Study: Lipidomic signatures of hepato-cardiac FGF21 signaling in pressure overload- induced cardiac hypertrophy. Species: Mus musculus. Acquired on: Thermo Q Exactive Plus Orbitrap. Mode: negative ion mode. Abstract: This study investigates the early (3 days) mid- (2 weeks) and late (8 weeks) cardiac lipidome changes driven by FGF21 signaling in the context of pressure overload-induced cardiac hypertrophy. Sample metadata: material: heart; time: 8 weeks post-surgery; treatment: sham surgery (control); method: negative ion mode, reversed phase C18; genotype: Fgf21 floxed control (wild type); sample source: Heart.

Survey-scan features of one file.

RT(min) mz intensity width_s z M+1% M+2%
14.04 541.031 6.2e4 22 - - -
14.05 850.635 2.2e5 4 1 48 -
14.05 1052.770 1.8e5 7 1 66 -
14.07 914.687 3.3e5 8 1 64 -
14.07 287.013 6.4e4 13 - - -
14.08 806.598 2.7e5 4 1 63 -
14.08 682.592 1.6e5 4 - - -
14.08 862.712 1.6e5 5 - - -
14.08 230.931 1.2e5 82 - - -
14.09 1057.750 1.9e5 4 1 62 28
14.09 385.031 6.1e4 20 - - -
14.10 244.823 3.8e5 65 - - -
14.10 158.892 3.4e5 93 - - -
14.10 245.824 2.3e5 57 - - -
14.10 210.848 1.5e5 4 - - -
14.11 243.824 3.9e5 57 - - -
14.11 212.997 7.6e4 6 - - -
14.15 984.745 1.1e5 5 1 63 -
14.15 826.635 1.0e5 4 - - -
14.15 890.698 6.4e4 9 - - -
14.16 694.637 1.6e5 3 - - -
14.21 1011.873 2.1e5 12 - - -
14.21 668.621 1.2e5 4 - - -
14.21 1013.880 6.2e4 4 - - -
14.21 174.887 6.1e4 41 - - -
14.22 210.848 1.6e5 9 - - -
14.22 1028.864 1.1e5 5 1 75 -
14.22 1125.850 8.8e4 4 1 93 -
14.23 235.931 7.4e4 65 - - -
14.23 221.024 6.6e4 40 - - -
14.23 284.997 6.1e4 33 - - -
14.24 200.939 3.0e5 85 - - -
14.24 706.637 2.1e5 3 1 46 -
14.24 738.663 1.8e5 4 1 44 -
14.24 180.972 7.3e4 42 - - -
14.24 245.004 6.9e4 14 - - -
14.26 712.647 3.2e5 5 1 64 -
14.26 201.858 2.5e5 41 - - -
14.26 236.930 1.8e5 87 - - -
14.26 178.887 1.5e5 85 - - -
